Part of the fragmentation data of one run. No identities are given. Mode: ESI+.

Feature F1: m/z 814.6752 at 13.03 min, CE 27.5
strong (>30%): 184.0740
weak (<5%): 185.0775 86.0967 186.0783 91.9527 125.0003

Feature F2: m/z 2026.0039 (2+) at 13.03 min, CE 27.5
strong (>30%): 810.5989 627.5331 751.5290
medium (5-30%): 811.6037 752.5323 605.5554 1598.2120 628.5396 802.6304 833.6494 2562.5259 650.5831 774.5847 1882.3198
weak (<5%): 2919.0762 2918.0361 812.5910 393.5529 330.4950 351.8848

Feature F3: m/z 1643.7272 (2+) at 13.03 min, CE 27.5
strong (>30%): 810.6018 774.5795 627.5344 650.5864 833.6533 751.5271 811.6053
medium (5-30%): 752.5350 775.5814 628.5382 834.6580 651.5886 605.5536 812.6091 606.5571 1837.7617 1598.1880 1586.2494 1438.5767
weak (<5%): 504.2646 405.8873 396.0339 264.1002

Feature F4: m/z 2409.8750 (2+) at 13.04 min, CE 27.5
strong (>30%): 810.6013 751.5286 627.5344 833.6544 650.5919
medium (5-30%): 774.5814 1598.1311 752.5434 1312.1819 957.7532 1841.4733 1457.3467 1632.0708 1111.9827 711.2361

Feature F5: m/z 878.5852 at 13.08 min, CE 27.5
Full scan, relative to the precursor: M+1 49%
strong (>30%): 146.9822 627.5338 751.5270 86.0967 810.6011
medium (5-30%): 605.5516 91.9489
weak (<5%): 467.2539 91.9554 265.2534 83.0860 97.1015 810.4525 90.0668 109.1020 506.3620 627.6444 71.0733 868.9257 507.1378 95.0861 469.2729 402.0363 605.4516 85.1016 576.4935 643.3210

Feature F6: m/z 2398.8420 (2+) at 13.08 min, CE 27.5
strong (>30%): 810.6042 811.6000 751.5290 695.1025 627.5308
medium (5-30%): 986.4319 752.5309 1031.6626 1425.8405 952.3229 332.4933

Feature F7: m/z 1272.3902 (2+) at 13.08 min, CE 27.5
strong (>30%): 810.6014 627.5345 751.5255 811.6036
medium (5-30%): 752.5340 605.5532 628.5386 606.5562
weak (<5%): 602.9407 198.3716 408.5375

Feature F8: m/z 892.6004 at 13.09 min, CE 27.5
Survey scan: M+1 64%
strong (>30%): 146.9823 627.5319 86.0967 751.5266 810.5922
medium (5-30%): 91.9498 605.5473 184.0741 665.9906 823.7817 470.2107 152.8341 567.4584 505.3432

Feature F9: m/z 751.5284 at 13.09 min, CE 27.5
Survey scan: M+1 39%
strong (>30%): 146.9823
medium (5-30%): 91.9497 627.5292 91.9554 605.5516 553.9576 616.6357 59.8970 83.9036 61.0731

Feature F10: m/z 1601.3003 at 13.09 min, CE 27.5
strong (>30%): 184.0739 146.9822
medium (5-30%): 628.5388 627.5352 629.5401 811.6005 812.6080 752.5333 753.5320 751.5309 606.5566 185.0764 605.5539 810.6021 630.5477 607.5633
weak (<5%): 198.0893 754.5412 813.6074 125.0000 649.3134 147.9849 284.6951 227.7788 217.3557 151.4602 138.8502 113.5838 126.3470

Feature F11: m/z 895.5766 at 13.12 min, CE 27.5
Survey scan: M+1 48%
strong (>30%): 146.9823 627.5339 751.5257 810.6067 86.0966 605.5497 91.9504
medium (5-30%): 793.1098 109.8760

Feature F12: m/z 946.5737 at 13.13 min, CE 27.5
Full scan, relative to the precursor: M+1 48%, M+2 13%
strong (>30%): 146.9822 627.5334 751.5221 86.0966 810.6028 605.5532
medium (5-30%): 91.9526 467.2528 215.1799 815.6391 434.3943 580.3797
weak (<5%): 91.9476 90.0665 279.7674 89.0658 103.0327

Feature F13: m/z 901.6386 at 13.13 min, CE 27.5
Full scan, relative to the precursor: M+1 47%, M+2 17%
strong (>30%): 650.5872 774.5834
medium (5-30%): 91.9513 86.0968 146.9825 833.6483
weak (<5%): 773.6140 659.5107 147.1335 62.9133

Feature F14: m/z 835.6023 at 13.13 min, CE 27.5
strong (>30%): 652.6013 184.0739 146.9824 86.0966 776.5876
medium (5-30%): 651.5912 91.9535 650.5775 87.0998 185.0768 698.2603 444.3658 439.3651 243.8315 366.7542
weak (<5%): 141.1210

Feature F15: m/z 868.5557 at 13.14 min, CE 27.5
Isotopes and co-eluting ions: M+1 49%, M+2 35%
strong (>30%): 146.9822 627.5344 86.0970 751.5255 91.9512
medium (5-30%): 605.5526 810.5977 184.0753 779.5428 128.0977 130.8791

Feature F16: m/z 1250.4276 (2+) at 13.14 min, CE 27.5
strong (>30%): 650.5883 810.6076 627.5341 751.5250 774.5808 833.6504 811.6107 605.5513
medium (5-30%): 2394.8638 752.5396 1404.5605 1123.4728 1714.9628 276.1826 381.4464 268.7820 279.7137 282.6666

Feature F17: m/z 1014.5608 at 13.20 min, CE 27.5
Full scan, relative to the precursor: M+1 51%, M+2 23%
strong (>30%): 627.5338 146.9820 751.5310 91.9511 810.5929 86.0967 605.5518
medium (5-30%): 340.1303 366.3554 153.8945

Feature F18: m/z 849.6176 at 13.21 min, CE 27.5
strong (>30%): 184.0740
medium (5-30%): 185.0772 146.9819 666.5498 86.0967 91.9540 91.9481
weak (<5%): 162.9560 449.1493 473.6714 578.1167 575.0312 60.0022 89.0602 530.2324 483.4627 466.3424

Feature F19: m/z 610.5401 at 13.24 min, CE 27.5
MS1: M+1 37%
strong (>30%): 610.5418
weak (<5%): 91.9518 299.2593 346.3365 321.2418 279.9313 152.0162

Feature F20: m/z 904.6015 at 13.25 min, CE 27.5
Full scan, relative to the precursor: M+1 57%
strong (>30%): 146.9822 653.5497 777.5430 86.0967
medium (5-30%): 836.6155 631.5681 493.2745
weak (<5%): 91.9491 91.9550 188.0096 164.9940 92.9572 95.0859 738.2315 446.5095 111.0885

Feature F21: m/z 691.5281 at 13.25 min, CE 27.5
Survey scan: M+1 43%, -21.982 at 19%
strong (>30%): 691.5295 91.9523
medium (5-30%): 353.2484 390.4784

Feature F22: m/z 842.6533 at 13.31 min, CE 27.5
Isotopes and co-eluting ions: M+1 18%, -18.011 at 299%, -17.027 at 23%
strong (>30%): 184.0740
medium (5-30%): 185.0777 186.0786 91.9495 774.5377
weak (<5%): 799.2250 91.9548 86.0968 646.1281 555.6687 203.0837 221.0689 316.8018 257.2459 135.8637 97.0573 102.0754 66.0231

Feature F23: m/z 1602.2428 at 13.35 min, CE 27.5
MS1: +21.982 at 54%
strong (>30%): 184.0738
medium (5-30%): 1141.7874 684.7908 1114.2997 1017.2631 758.4488 718.0814 403.8921 304.4409 327.7562 124.9996 185.0766 199.8080
weak (<5%): 126.6258 172.3617 167.1202 135.6163 112.7634

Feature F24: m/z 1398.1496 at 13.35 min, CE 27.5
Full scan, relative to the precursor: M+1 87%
strong (>30%): 146.9822 627.5327 751.5250 810.6028 605.5527
medium (5-30%): 467.2498
weak (<5%): 1381.3999 752.5309 623.9202 420.5033 367.2121 627.4303 163.1807 209.2005 119.1323

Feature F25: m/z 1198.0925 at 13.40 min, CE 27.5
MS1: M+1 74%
strong (>30%): 610.5417
weak (<5%): 611.5426 91.9487 91.9545 518.5280 321.2404 833.3123 380.3687 368.3159 375.3971 316.8598 315.9816 228.9598

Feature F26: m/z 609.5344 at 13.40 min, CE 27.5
strong (>30%): 609.5359
medium (5-30%): 91.9527 511.3044
weak (<5%): 167.1839 70.9913 61.9508

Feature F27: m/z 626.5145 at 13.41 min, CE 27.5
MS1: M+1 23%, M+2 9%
strong (>30%): 262.2543 91.9531 109.8658 60.0448
medium (5-30%): 98.0868 74.0771

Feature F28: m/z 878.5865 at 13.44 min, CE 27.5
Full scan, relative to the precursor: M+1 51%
strong (>30%): 146.9822 627.5349 751.5278 86.0966
medium (5-30%): 605.5527 810.5972
weak (<5%): 91.9538 184.0732 467.2547 91.9480 628.4539 374.4426 121.1028 173.0649 89.0597 178.0683 321.0702 72.0741

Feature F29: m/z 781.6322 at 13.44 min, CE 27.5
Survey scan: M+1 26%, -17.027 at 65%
strong (>30%): 184.0740
medium (5-30%): 91.9530 185.0773 146.9822 86.0966
weak (<5%): 273.0262 490.2390 412.2188 287.7317 328.0345 60.0811 168.1624 409.7374 73.9058

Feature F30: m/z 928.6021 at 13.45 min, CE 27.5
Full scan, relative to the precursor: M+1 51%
strong (>30%): 677.5474 146.9827 91.9543 91.9484
medium (5-30%): 801.5367 86.0965 792.5505 787.3437 454.3791 283.0126 78.0476

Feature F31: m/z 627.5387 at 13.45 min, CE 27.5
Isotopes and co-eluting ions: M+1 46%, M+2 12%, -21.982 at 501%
strong (>30%): 91.9524 95.0858 121.1018 81.0701 107.0858 399.2926 376.3664 610.8266 165.1632
medium (5-30%): 93.0700 67.0545 161.0919

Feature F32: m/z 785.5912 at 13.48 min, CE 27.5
strong (>30%): 184.0740
weak (<5%): 86.0966 125.0003

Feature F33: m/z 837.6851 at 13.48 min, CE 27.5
strong (>30%): 146.9822 184.0739 654.5531 86.0967
medium (5-30%): 632.5701 778.5477 653.5490 91.9537 185.0772
weak (<5%): 81.0702 87.1001 654.4471 147.9859 67.0548 95.0857 223.8668 615.0402 71.0857 285.2669 91.0296 90.9152

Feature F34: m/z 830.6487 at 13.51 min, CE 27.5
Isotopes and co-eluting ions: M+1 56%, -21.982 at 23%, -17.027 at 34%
strong (>30%): 830.6509
weak (<5%): 184.0743 91.9491 714.2333 650.1506 253.2118 542.1265 651.8156 491.5480 159.9843

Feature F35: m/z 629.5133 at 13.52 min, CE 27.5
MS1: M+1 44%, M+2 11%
strong (>30%): 264.2690 629.5158 265.2715 91.9518 262.2535
medium (5-30%): 263.2578 282.2796 252.2699 64.0807 619.1723 233.7772

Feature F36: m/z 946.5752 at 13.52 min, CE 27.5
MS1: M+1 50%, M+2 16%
strong (>30%): 146.9821 627.5367 91.9489 605.5548 91.9551 751.5314
medium (5-30%): 86.0965 309.2792 66.9739 73.0259

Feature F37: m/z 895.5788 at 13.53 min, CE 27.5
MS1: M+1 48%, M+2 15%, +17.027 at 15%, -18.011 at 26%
strong (>30%): 146.9820 91.9505 86.0967 627.5305 810.6049
medium (5-30%): 551.1458 302.1749 313.3074 203.1031 110.0366

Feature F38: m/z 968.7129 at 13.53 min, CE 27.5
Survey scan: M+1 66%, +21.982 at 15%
strong (>30%): 91.9540 361.2738 219.1749 91.9478 795.1419 533.6725 850.8936 752.9347 517.7505 603.2915 247.1766 86.0978 379.7624 182.9770 185.8744 67.0544

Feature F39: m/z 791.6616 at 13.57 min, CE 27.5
strong (>30%): 184.0739 264.2693 185.0775
medium (5-30%): 186.0784 262.2537 265.2728 263.2575 91.9539 252.2686
weak (<5%): 91.9481 86.0967 187.0815 280.2641 253.2717 87.1000 388.3091 718.7637 79.8997 216.9214 286.1971 62.9189 55.9844 171.1582

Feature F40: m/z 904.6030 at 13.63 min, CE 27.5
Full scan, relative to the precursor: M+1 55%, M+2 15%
strong (>30%): 146.9821 653.5497 777.5427 836.6154 86.0967
medium (5-30%): 631.5674 91.9487 465.2390
weak (<5%): 164.9939 188.0078 653.7153 184.0747 92.9571 755.0419 384.0810 428.8795 358.0841 173.1900 314.7735 100.9864

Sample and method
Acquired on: Thermo Q Exactive Orbitrap
Run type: pooled QC
Sample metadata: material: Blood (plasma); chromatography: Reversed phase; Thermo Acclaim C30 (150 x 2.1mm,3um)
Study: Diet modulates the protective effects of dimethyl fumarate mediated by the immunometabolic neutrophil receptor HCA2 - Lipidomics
